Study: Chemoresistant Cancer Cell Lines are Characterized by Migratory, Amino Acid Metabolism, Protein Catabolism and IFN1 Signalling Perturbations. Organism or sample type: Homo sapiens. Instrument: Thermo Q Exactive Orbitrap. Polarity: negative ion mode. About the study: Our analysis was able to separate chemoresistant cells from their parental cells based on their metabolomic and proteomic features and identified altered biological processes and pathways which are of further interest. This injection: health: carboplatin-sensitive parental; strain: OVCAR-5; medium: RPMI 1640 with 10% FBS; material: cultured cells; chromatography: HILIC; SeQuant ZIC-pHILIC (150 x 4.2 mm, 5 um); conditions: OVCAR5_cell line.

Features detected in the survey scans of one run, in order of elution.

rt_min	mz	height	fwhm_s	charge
15.35	378.833	1.2e6	16	-
15.35	469.778	1.2e6	20	-
15.35	493.780	1.2e6	10	-
15.35	416.795	1.0e6	26	-
15.35	584.696	7.5e5	27	-
15.35	349.854	7.1e5	17	-
15.35	498.758	6.9e5	24	-
15.35	379.831	6.9e5	9	-
15.35	578.738	6.5e5	23	-
15.35	438.789	5.6e5	25	-
15.35	252.947	5.5e5	28	-
15.35	382.812	5.0e5	28	-
15.35	532.776	4.5e5	20	-
15.35	140.928	3.7e5	19	-
15.35	462.792	3.4e5	6	-
15.37	622.748	2.5e6	19	-
15.37	574.742	2.3e6	23	1
15.37	242.878	2.2e6	29	-
15.37	388.838	2.0e6	22	-
15.37	634.698	1.5e6	22	-
15.37	366.808	1.4e6	23	-
15.37	464.761	1.4e6	28	-
15.37	568.725	1.3e6	27	-
15.37	460.794	1.0e6	21	-
15.37	377.834	9.5e5	11	-
15.37	492.781	8.0e5	11	-
15.37	522.759	8.0e5	17	-
15.37	393.791	7.9e5	13	-
15.37	459.793	7.8e5	18	-
15.37	513.776	7.3e5	13	-
15.37	435.792	7.1e5	13	-
15.37	348.842	6.8e5	12	-
15.37	552.763	6.3e5	5	-
15.37	132.915	4.6e5	14	-
15.37	474.818	4.0e5	25	-
15.37	94.920	3.9e5	31	-
15.38	381.841	2.3e6	14	-
15.38	508.771	1.7e6	26	-
15.38	682.704	1.4e6	20	-
15.38	406.800	1.4e6	26	-
15.38	680.707	1.4e6	20	-
15.38	430.816	1.1e6	12	-
15.38	445.774	1.1e6	10	-
15.38	484.797	9.8e5	12	-
15.38	414.815	8.8e5	13	-
15.38	432.813	8.7e5	17	-
15.38	836.672	7.0e5	14	-
15.38	282.874	6.7e5	25	-
15.38	181.929	6.5e5	14	-
15.38	357.839	6.1e5	19	-
15.38	359.836	5.9e5	14	-
15.38	308.898	4.7e5	19	-
15.38	370.850	4.6e5	15	-
15.38	458.792	4.4e5	17	-
15.38	325.851	4.2e5	14	-
15.40	452.810	2.4e6	20	1
15.40	558.773	1.7e6	19	1
15.40	354.802	1.2e6	31	-
15.40	520.827	9.7e5	12	-
15.40	489.772	9.2e5	18	-
15.40	483.796	9.1e5	16	-
15.40	134.876	9.1e5	20	-
15.40	465.799	8.0e5	16	-
15.40	536.779	7.9e5	8	-
15.40	383.838	7.8e5	12	-
15.40	299.880	7.4e5	10	-
15.40	202.934	7.4e5	28	-
15.40	546.762	7.1e5	13	-
15.40	429.807	6.4e5	23	-
15.40	554.758	6.1e5	8	-
15.40	400.827	6.1e5	17	-
15.40	393.857	4.6e5	14	-
15.40	684.703	4.5e5	20	-
15.40	418.792	4.4e5	9	-
15.40	788.670	4.4e5	15	-
15.41	576.740	2.1e6	25	-
15.41	224.916	1.8e6	22	-
15.41	440.798	1.6e6	15	-
15.41	616.732	1.6e6	23	-
15.41	624.746	1.6e6	19	-
15.41	390.835	1.4e6	21	-
15.41	472.772	1.4e6	20	-
15.41	530.731	1.3e6	25	-
15.41	464.800	1.1e6	14	-
15.41	488.804	1.1e6	17	-
15.41	436.792	1.1e6	24	-
15.41	439.799	9.6e5	13	-
15.41	383.809	8.3e5	15	-
15.41	386.817	8.1e5	22	-
15.41	514.776	7.8e5	8	-
15.41	530.790	7.0e5	9	-
15.41	132.887	5.5e5	15	-
15.41	239.924	4.8e5	5	-
15.41	521.759	3.8e5	11	-
15.43	181.966	2.2e6	7	-
15.43	382.839	2.1e6	14	-
15.43	728.712	1.6e6	15	-
15.43	431.815	1.6e6	6	-
15.43	435.822	1.5e6	12	-
15.43	402.836	1.5e6	14	-
